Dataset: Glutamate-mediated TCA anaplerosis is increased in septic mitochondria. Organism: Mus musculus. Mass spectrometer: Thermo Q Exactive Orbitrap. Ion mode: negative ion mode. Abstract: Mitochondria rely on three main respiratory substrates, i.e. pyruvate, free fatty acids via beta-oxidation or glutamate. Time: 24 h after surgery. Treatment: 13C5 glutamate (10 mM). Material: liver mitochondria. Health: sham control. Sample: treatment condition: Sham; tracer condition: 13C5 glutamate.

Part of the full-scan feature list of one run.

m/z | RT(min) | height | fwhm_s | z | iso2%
416.311 | 30.25 | 5.4e6 | 13 | - | -
619.290 | 30.32 | 4.5e7 | 5 | 1 | 7
212.076 | 30.32 | 1.7e7 | 2 | - | -
250.145 | 30.34 | 2.5e7 | 6 | 1 | 1
110.976 | 30.37 | 6.2e6 | 203 | - | -
544.269 | 30.39 | 1.3e7 | 5 | 1 | 5
568.269 | 30.39 | 8.8e6 | 5 | 1 | 5
293.180 | 30.42 | 1.0e7 | 5 | 1 | 4
507.274 | 30.44 | 2.6e7 | 6 | 1 | 4
555.274 | 30.46 | 3.7e7 | 6 | 1 | 6
199.171 | 30.46 | 1.8e7 | 5 | 1 | 1
212.076 | 30.47 | 1.7e7 | 9 | - | -
282.253 | 30.47 | 1.1e7 | 4 | - | -
327.181 | 30.48 | 5.4e6 | 2 | - | -
206.164 | 30.49 | 6.3e6 | 3 | 1 | -
325.185 | 30.51 | 1.5e8 | 9 | 1 | -
205.160 | 30.52 | 4.8e7 | 8 | 1 | 1
212.076 | 30.58 | 1.8e7 | 10 | - | -
281.249 | 30.66 | 3.0e8 | 14 | 1 | 2
363.252 | 30.67 | 5.9e6 | 18 | - | -
212.076 | 30.70 | 1.8e7 | 6 | 1 | -
212.076 | 30.76 | 1.9e7 | 3 | - | -
255.234 | 30.77 | 7.7e6 | 3 | - | -
339.200 | 30.78 | 5.5e6 | 6 | - | -
255.234 | 30.82 | 7.6e6 | 2 | - | -
205.160 | 30.87 | 5.0e6 | 3 | - | -
255.234 | 30.88 | 7.7e6 | 3 | - | -
141.017 | 30.88 | 7.5e6 | 3 | - | -
141.017 | 30.92 | 7.2e6 | 7 | - | -
212.076 | 30.93 | 1.7e7 | 3 | - | -
255.234 | 30.93 | 7.8e6 | 9 | - | -
339.200 | 30.99 | 6.5e7 | 7 | 1 | 5
509.290 | 31.02 | 2.4e7 | 6 | 1 | 4
212.076 | 31.03 | 1.8e7 | 6 | - | -
309.281 | 31.03 | 7.2e6 | 17 | - | -
271.229 | 31.06 | 6.3e6 | 6 | 1 | 1
405.288 | 31.07 | 5.2e6 | 6 | 1 | 3
141.017 | 31.08 | 7.5e6 | 6 | - | -
212.076 | 31.09 | 1.8e7 | 3 | - | -
141.017 | 31.13 | 7.2e6 | 9 | - | -
255.234 | 31.22 | 6.3e6 | 4 | - | -
415.308 | 31.22 | 5.7e6 | 14 | 1 | -
212.076 | 31.27 | 1.8e7 | 17 | - | -
281.249 | 31.27 | 9.6e6 | 4 | - | -
141.017 | 31.30 | 7.5e6 | 11 | - | -
255.234 | 31.30 | 7.0e6 | 6 | - | -
331.265 | 31.43 | 7.2e6 | 9 | 1 | 3
141.017 | 31.44 | 7.3e6 | 14 | - | -
212.076 | 31.47 | 1.8e7 | 5 | - | -
212.076 | 31.56 | 1.8e7 | 6 | - | -
391.289 | 31.56 | 6.7e6 | 168 | - | -
255.234 | 31.62 | 7.3e6 | 12 | - | -
427.392 | 31.69 | 1.4e7 | 6 | 1 | 3
212.076 | 31.72 | 1.7e7 | 6 | - | -
269.249 | 31.77 | 5.5e6 | 14 | 1 | 1
212.076 | 31.83 | 1.7e7 | 2 | - | -
141.017 | 31.84 | 7.0e6 | 13 | - | -
413.376 | 31.86 | 6.3e6 | 6 | 1 | 3
254.372 | 31.89 | 5.0e7 | 3 | 1 | 1
253.366 | 31.91 | 1.1e7 | 6 | 1 | 1
212.076 | 31.91 | 1.7e7 | 5 | - | -
599.321 | 31.93 | 9.9e6 | 5 | 1 | 5
141.017 | 31.97 | 7.0e6 | 6 | - | -
227.202 | 32.03 | 4.4e7 | 3 | 1 | 1
307.265 | 32.03 | 6.2e6 | 3 | - | -
228.205 | 32.04 | 6.4e6 | 6 | 1 | -
307.265 | 32.07 | 1.1e7 | 2 | - | -
414.302 | 32.09 | 6.2e6 | 8 | 1 | 4
212.076 | 32.13 | 1.8e7 | 14 | - | -
307.265 | 32.13 | 1.3e7 | 8 | 1 | -
255.234 | 32.13 | 6.7e6 | 20 | - | -
391.289 | 32.13 | 6.0e6 | 44 | - | -
301.218 | 32.19 | 3.2e7 | 6 | 1 | 2
255.234 | 32.20 | 6.1e6 | 9 | - | -
524.279 | 32.21 | 4.4e7 | 23 | 1 | 5
500.279 | 32.22 | 7.3e7 | 25 | 1 | 4
212.075 | 32.22 | 1.8e7 | 6 | - | -
299.202 | 32.22 | 8.0e6 | 5 | 1 | 3
277.218 | 32.28 | 3.0e7 | 6 | 1 | 2
476.280 | 32.29 | 1.3e7 | 32 | 1 | 4
427.392 | 32.32 | 9.2e6 | 7 | 1 | 4
212.075 | 32.36 | 1.7e7 | 8 | - | -
602.347 | 32.37 | 2.4e7 | 30 | 1 | -
626.347 | 32.37 | 2.4e7 | 28 | 1 | -
255.234 | 32.41 | 5.5e6 | 6 | - | -
578.347 | 32.50 | 4.6e7 | 34 | 1 | 6
212.075 | 32.51 | 1.7e7 | 10 | - | -
212.075 | 32.59 | 1.8e7 | 4 | - | -
253.218 | 32.60 | 6.6e7 | 12 | 1 | 1
212.076 | 32.66 | 1.8e7 | 4 | - | -
255.233 | 32.66 | 6.0e6 | 17 | - | -
505.376 | 32.70 | 5.2e6 | 102 | - | -
255.234 | 32.78 | 6.1e6 | 6 | - | -
327.234 | 32.89 | 4.0e8 | 4 | 1 | 3
655.473 | 32.90 | 2.5e7 | 6 | 1 | 12
212.075 | 32.93 | 1.8e7 | 7 | - | -
255.234 | 32.97 | 5.1e6 | 9 | - | -
241.218 | 32.99 | 1.5e7 | 4 | 1 | 1
141.017 | 33.03 | 5.6e6 | 11 | - | -
212.076 | 33.04 | 1.8e7 | 3 | - | -
255.234 | 33.04 | 5.8e6 | 4 | - | -
255.234 | 33.07 | 5.7e6 | 3 | - | -
212.076 | 33.08 | 1.8e7 | 3 | - | -
304.237 | 33.10 | 3.2e7 | 2 | - | -
461.292 | 33.12 | 7.8e6 | 7 | 1 | 4
212.076 | 33.14 | 1.8e7 | 6 | 1 | -
303.234 | 33.15 | 4.0e8 | 9 | 1 | 2
607.474 | 33.15 | 1.3e7 | 6 | 1 | 9
657.510 | 33.18 | 9.0e6 | 6 | 1 | 11
437.292 | 33.18 | 5.9e6 | 7 | 1 | 4
413.292 | 33.20 | 2.7e7 | 6 | 1 | 3
212.076 | 33.24 | 1.9e7 | 5 | - | -
280.237 | 33.26 | 1.1e8 | 3 | - | -
885.545 | 33.27 | 5.6e6 | 39 | 1 | 16
141.017 | 33.28 | 5.4e6 | 3 | - | -
110.976 | 33.28 | 5.0e6 | 36 | - | -
279.233 | 33.29 | 6.7e8 | 6 | 1 | 2
559.474 | 33.29 | 1.7e7 | 7 | 1 | 9
633.510 | 33.29 | 7.2e6 | 7 | 1 | 8
361.236 | 33.30 | 6.4e6 | 11 | 1 | -
255.234 | 33.37 | 5.1e6 | 18 | - | -
695.312 | 33.43 | 9.0e6 | 9 | 1 | 9
255.234 | 33.43 | 5.2e6 | 2 | - | -
255.234 | 33.47 | 5.8e6 | 3 | - | -
141.017 | 33.48 | 7.0e6 | 3 | - | -
141.017 | 33.54 | 8.6e6 | 4 | - | -
141.017 | 33.57 | 8.0e6 | 2 | - | -
212.076 | 33.58 | 2.0e7 | 13 | - | -
255.234 | 33.58 | 6.3e6 | 11 | - | -
141.017 | 33.61 | 1.0e7 | 4 | - | -
267.234 | 33.63 | 6.0e6 | 8 | 1 | 1
141.017 | 33.67 | 1.1e7 | 2 | - | -
255.234 | 33.69 | 6.4e6 | 3 | - | -
391.289 | 33.77 | 5.7e6 | 74 | - | -
141.017 | 33.88 | 1.6e7 | 5 | - | -
141.017 | 33.97 | 2.1e7 | 2 | - | -
141.017 | 34.01 | 2.6e7 | 4 | - | -
283.265 | 34.02 | 1.5e7 | 16 | 1 | 2
141.017 | 34.10 | 3.0e7 | 6 | - | -
141.017 | 34.23 | 4.4e7 | 3 | - | -
212.076 | 34.23 | 1.1e7 | 2 | - | -
212.076 | 34.27 | 1.2e7 | 11 | - | -
141.017 | 34.29 | 5.2e7 | 8 | - | -
305.024 | 34.34 | 1.6e7 | 16 | - | -
223.021 | 34.34 | 9.2e6 | 36 | 1 | 1
469.031 | 34.34 | 1.4e7 | 23 | 1 | -
551.033 | 34.34 | 7.9e6 | 21 | 1 | 4
141.017 | 34.35 | 5.4e7 | 6 | 1 | 1
387.027 | 34.35 | 1.9e7 | 26 | 1 | 2
633.036 | 34.35 | 5.2e6 | 19 | 1 | -
141.017 | 34.49 | 5.1e7 | 9 | - | -
212.076 | 34.53 | 1.0e7 | 8 | - | -
141.017 | 34.63 | 3.4e7 | 9 | - | -
212.076 | 34.65 | 9.1e6 | 3 | - | -
212.076 | 34.69 | 9.4e6 | 4 | - | -
212.076 | 34.77 | 9.1e6 | 7 | - | -
141.017 | 34.78 | 2.8e7 | 7 | - | -
201.026 | 34.87 | 2.6e7 | 10 | 1 | 14
141.017 | 34.95 | 1.9e7 | 8 | - | -
212.076 | 35.01 | 9.0e6 | 15 | - | -
141.017 | 35.02 | 1.6e7 | 5 | - | -
217.004 | 35.03 | 1.2e7 | 28 | - | -
141.017 | 35.06 | 1.4e7 | 4 | - | -
141.017 | 35.10 | 1.3e7 | 3 | - | -
141.017 | 35.40 | 1.2e7 | 9 | - | -
141.017 | 35.52 | 1.0e7 | 6 | - | -
141.017 | 35.62 | 8.7e6 | 3 | - | -
141.017 | 35.64 | 1.0e7 | 8 | - | -
141.017 | 35.71 | 9.2e6 | 5 | - | -
141.017 | 35.79 | 8.5e6 | 7 | - | -
141.017 | 35.96 | 8.6e6 | 12 | - | -
141.017 | 36.10 | 7.7e6 | 11 | - | -
141.017 | 36.24 | 6.3e6 | 2 | - | -
141.017 | 36.39 | 6.6e6 | 25 | - | -
